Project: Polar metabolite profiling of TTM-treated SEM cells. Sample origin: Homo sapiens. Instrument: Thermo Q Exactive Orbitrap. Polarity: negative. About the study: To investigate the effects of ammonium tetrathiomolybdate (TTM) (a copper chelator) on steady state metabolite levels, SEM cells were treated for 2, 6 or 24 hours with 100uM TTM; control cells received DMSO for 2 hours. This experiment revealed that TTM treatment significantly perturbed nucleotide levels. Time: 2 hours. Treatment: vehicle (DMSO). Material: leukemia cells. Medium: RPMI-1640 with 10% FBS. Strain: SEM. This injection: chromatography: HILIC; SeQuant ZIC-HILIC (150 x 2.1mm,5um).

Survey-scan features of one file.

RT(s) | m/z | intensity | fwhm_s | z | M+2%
473 | 236.077 | 6.2e5 | 7 | - | -
473 | 409.098 | 5.9e5 | 12 | - | -
473 | 115.003 | 5.3e5 | 16 | - | -
473 | 396.095 | 5.3e5 | 9 | - | -
473 | 270.061 | 5.0e5 | 30 | - | -
473 | 96.977 | 4.9e5 | 31 | - | -
473 | 173.026 | 4.8e5 | 12 | - | -
473 | 247.063 | 4.5e5 | 7 | - | -
473 | 383.082 | 3.4e5 | 8 | - | -
474 | 291.052 | 2.4e6 | 10 | - | -
474 | 446.990 | 2.3e6 | 8 | - | -
475 | 375.085 | 1.5e6 | 7 | 1 | -
475 | 403.110 | 7.0e5 | 7 | - | -
475 | 387.066 | 6.9e5 | 8 | - | -
475 | 808.119 | 5.7e5 | 7 | - | -
475 | 246.030 | 3.5e5 | 10 | - | -
476 | 371.028 | 3.2e6 | 9 | - | -
476 | 109.040 | 2.2e6 | 13 | - | -
476 | 163.015 | 1.9e6 | 14 | - | -
476 | 262.061 | 1.3e6 | 8 | - | -
476 | 449.005 | 7.1e5 | 5 | - | -
476 | 121.040 | 6.5e5 | 7 | - | -
476 | 246.061 | 5.5e5 | 30 | - | -
478 | 418.995 | 1.9e6 | 16 | - | -
478 | 153.030 | 1.6e6 | 24 | - | -
478 | 157.062 | 1.3e6 | 14 | - | -
478 | 103.007 | 9.9e5 | 8 | - | -
478 | 83.014 | 4.3e5 | 11 | - | -
479 | 365.012 | 1.0e6 | 11 | - | -
479 | 163.037 | 8.9e5 | 6 | - | -
480 | 328.060 | 2.5e6 | 13 | - | -
480 | 152.989 | 1.7e6 | 6 | - | -
480 | 353.018 | 1.3e6 | 9 | - | -
480 | 374.112 | 8.1e5 | 11 | - | -
480 | 421.011 | 7.7e5 | 5 | - | -
481 | 135.019 | 3.1e6 | 13 | - | -
481 | 487.039 | 2.3e6 | 10 | - | -
481 | 489.054 | 1.8e6 | 7 | - | -
482 | 367.099 | 2.5e6 | 15 | - | -
482 | 351.054 | 2.3e6 | 13 | - | -
483 | 461.059 | 2.5e6 | 9 | - | -
483 | 337.088 | 2.4e6 | 10 | - | -
484 | 321.044 | 2.9e6 | 22 | - | -
484 | 282.060 | 1.7e6 | 33 | - | -
484 | 105.008 | 1.5e6 | 21 | - | -
484 | 157.011 | 9.5e5 | 9 | - | -
484 | 91.730 | 9.5e5 | 21 | - | -
486 | 309.023 | 8.8e5 | 9 | - | -
487 | 71.014 | 3.3e6 | 13 | - | -
487 | 279.073 | 1.4e6 | 18 | - | -
487 | 278.072 | 1.4e6 | 11 | - | -
487 | 101.004 | 1.4e6 | 15 | - | -
487 | 316.990 | 1.1e6 | 11 | - | -
488 | 291.083 | 3.2e6 | 15 | - | -
488 | 272.070 | 2.6e6 | 15 | - | -
488 | 401.038 | 2.0e6 | 11 | - | -
488 | 72.993 | 1.4e6 | 15 | - | -
489 | 320.997 | 2.9e6 | 13 | - | -
489 | 145.014 | 2.1e6 | 32 | - | -
489 | 135.011 | 1.3e6 | 14 | - | -
489 | 135.049 | 8.6e5 | 22 | - | -
491 | 135.042 | 2.0e6 | 25 | - | -
491 | 244.046 | 1.8e6 | 21 | - | -
491 | 118.014 | 1.8e6 | 13 | - | -
491 | 109.040 | 7.1e5 | 11 | - | -
492 | 101.024 | 3.0e6 | 24 | - | -
492 | 351.093 | 1.4e6 | 13 | - | -
492 | 135.052 | 9.3e5 | 11 | - | -
492 | 285.025 | 7.0e5 | 9 | - | -
494 | 229.976 | 1.9e6 | 21 | - | -
494 | 189.051 | 1.4e6 | 34 | - | -
494 | 331.067 | 1.2e6 | 13 | - | -
495 | 262.056 | 1.1e6 | 13 | - | -
495 | 351.002 | 9.5e5 | 17 | - | -
495 | 377.033 | 8.4e5 | 13 | - | -
495 | 213.040 | 8.1e5 | 22 | - | -
495 | 292.067 | 7.6e5 | 25 | - | -
496 | 202.035 | 1.2e6 | 20 | - | -
496 | 212.056 | 1.2e6 | 25 | - | -
496 | 192.988 | 1.0e6 | 20 | - | -
496 | 83.014 | 5.9e5 | 17 | - | -
497 | 485.077 | 1.0e6 | 13 | - | -
498 | 362.041 | 2.3e6 | 10 | - | -
498 | 393.078 | 1.6e6 | 14 | - | -
498 | 369.013 | 1.4e6 | 20 | - | -
498 | 405.028 | 1.4e6 | 10 | - | -
498 | 213.981 | 9.2e5 | 68 | - | -
498 | 172.025 | 6.5e5 | 35 | - | -
499 | 182.045 | 3.2e6 | 26 | - | -
499 | 305.032 | 2.4e6 | 13 | - | -
499 | 264.072 | 1.4e6 | 24 | - | -
499 | 132.868 | 1.1e6 | 13 | - | -
499 | 135.015 | 1.0e6 | 10 | - | -
499 | 183.006 | 9.8e5 | 17 | - | -
499 | 385.062 | 7.6e5 | 9 | - | -
499 | 271.045 | 5.8e5 | 12 | - | -
501 | 390.036 | 1.3e6 | 9 | - | -
501 | 161.026 | 1.1e6 | 16 | - | -
501 | 279.032 | 1.1e6 | 8 | - | -
501 | 304.035 | 8.8e5 | 10 | - | -
501 | 239.003 | 7.6e5 | 22 | - | -
501 | 95.980 | 3.9e5 | 6 | - | -
502 | 112.985 | 8.3e5 | 24 | - | -
502 | 333.082 | 7.8e5 | 31 | - | -
502 | 134.865 | 7.6e5 | 12 | - | -
502 | 139.040 | 7.4e5 | 21 | - | -
502 | 202.043 | 6.6e5 | 15 | - | -
502 | 328.060 | 5.9e5 | 9 | - | -
502 | 339.063 | 4.9e5 | 13 | - | -
503 | 350.974 | 7.6e5 | 13 | - | -
503 | 301.056 | 5.7e5 | 23 | - | -
504 | 217.082 | 1.4e6 | 9 | - | -
504 | 153.030 | 8.2e5 | 25 | - | -
504 | 210.040 | 6.5e5 | 18 | - | -
504 | 446.989 | 5.5e5 | 6 | - | -
505 | 163.017 | 1.1e6 | 15 | - | -
505 | 546.956 | 1.0e6 | 20 | 1 | -
505 | 314.026 | 9.0e5 | 16 | - | -
505 | 134.895 | 7.5e5 | 22 | - | -
505 | 194.996 | 7.2e5 | 9 | - | -
505 | 276.987 | 5.6e5 | 8 | - | -
505 | 364.068 | 4.3e5 | 12 | - | -
505 | 101.061 | 3.8e5 | 14 | - | -
506 | 199.805 | 2.9e6 | 5 | - | -
506 | 160.842 | 2.5e6 | 7 | - | -
506 | 162.839 | 2.5e6 | 8 | - | -
506 | 160.025 | 1.4e6 | 16 | - | -
506 | 170.046 | 9.7e5 | 14 | - | -
506 | 379.068 | 7.4e5 | 22 | - | -
506 | 423.076 | 5.6e5 | 9 | - | -
506 | 105.008 | 5.0e5 | 9 | - | -
506 | 586.991 | 3.6e5 | 7 | - | -
506 | 91.731 | 3.3e5 | 6 | - | -
507 | 356.083 | 5.0e5 | 8 | - | -
507 | 146.046 | 4.6e5 | 17 | - | -
509 | 236.077 | 1.4e6 | 29 | - | -
509 | 436.077 | 6.9e5 | 17 | - | -
509 | 140.035 | 4.8e5 | 13 | - | -
509 | 109.040 | 4.7e5 | 12 | - | -
510 | 139.984 | 8.9e5 | 14 | - | -
510 | 308.098 | 7.7e5 | 8 | - | -
510 | 465.068 | 6.7e5 | 14 | - | -
510 | 101.004 | 6.4e5 | 9 | - | -
510 | 346.078 | 4.7e5 | 8 | - | -
510 | 285.025 | 3.2e5 | 12 | - | -
511 | 220.046 | 2.8e6 | 20 | - | -
511 | 351.073 | 1.4e6 | 8 | - | -
511 | 131.035 | 1.2e6 | 12 | - | -
511 | 375.073 | 7.7e5 | 8 | - | -
511 | 390.104 | 5.9e5 | 14 | - | -
512 | 437.074 | 2.0e6 | 25 | - | -
512 | 221.066 | 6.2e5 | 20 | - | -
512 | 171.102 | 4.8e5 | 6 | - | -
513 | 165.032 | 2.9e6 | 8 | - | -
513 | 429.088 | 1.0e6 | 22 | - | -
513 | 376.088 | 4.8e5 | 21 | - | -
514 | 118.051 | 1.8e6 | 10 | - | -
514 | 125.006 | 6.1e5 | 6 | - | -
514 | 101.004 | 5.7e5 | 9 | - | -
515 | 257.981 | 2.2e6 | 7 | - | -
515 | 439.148 | 1.6e6 | 14 | 1 | -
515 | 155.000 | 9.1e5 | 25 | - | -
515 | 393.000 | 5.8e5 | 23 | - | -
515 | 166.014 | 5.8e5 | 23 | - | -
515 | 77.267 | 3.8e5 | 21 | - | -
515 | 294.082 | 3.7e5 | 17 | - | -
515 | 329.051 | 3.4e5 | 8 | - | -
517 | 223.045 | 3.0e6 | 29 | 1 | -
517 | 401.093 | 6.7e5 | 30 | - | -
518 | 231.062 | 2.7e6 | 14 | - | -
518 | 301.077 | 2.6e6 | 20 | - | -
518 | 332.075 | 2.3e6 | 68 | - | -
518 | 188.056 | 9.7e5 | 25 | - | -
518 | 318.095 | 9.1e5 | 15 | - | -
518 | 373.024 | 8.8e5 | 16 | - | -
518 | 171.006 | 8.7e5 | 16 | - | -
518 | 135.019 | 6.6e5 | 18 | - | -
518 | 123.061 | 5.8e5 | 13 | - | -
518 | 242.079 | 4.8e5 | 8 | - | -
518 | 703.099 | 4.3e5 | 20 | - | -
519 | 364.056 | 3.3e6 | 28 | - | -
519 | 280.028 | 2.1e6 | 21 | 1 | -
519 | 309.082 | 2.0e6 | 17 | - | -
519 | 252.033 | 1.6e6 | 15 | - | -
519 | 293.068 | 7.7e5 | 23 | - | -
519 | 403.109 | 7.5e5 | 16 | - | -
519 | 201.981 | 5.8e5 | 67 | - | -
520 | 130.051 | 3.4e6 | 20 | - | -
520 | 451.021 | 1.7e6 | 12 | - | -
520 | 421.010 | 1.2e6 | 17 | - | -
520 | 422.142 | 1.1e6 | 10 | - | -
520 | 208.054 | 3.4e5 | 15 | - | -
521 | 355.034 | 3.2e6 | 9 | 1 | -
521 | 108.045 | 9.5e5 | 10 | - | -
521 | 366.969 | 7.8e5 | 32 | - | -
521 | 353.053 | 5.7e5 | 9 | - | -
521 | 170.045 | 5.4e5 | 20 | - | -
521 | 283.264 | 5.3e5 | 89 | - | -
521 | 197.022 | 4.3e5 | 10 | - | -
521 | 125.006 | 4.0e5 | 8 | - | -
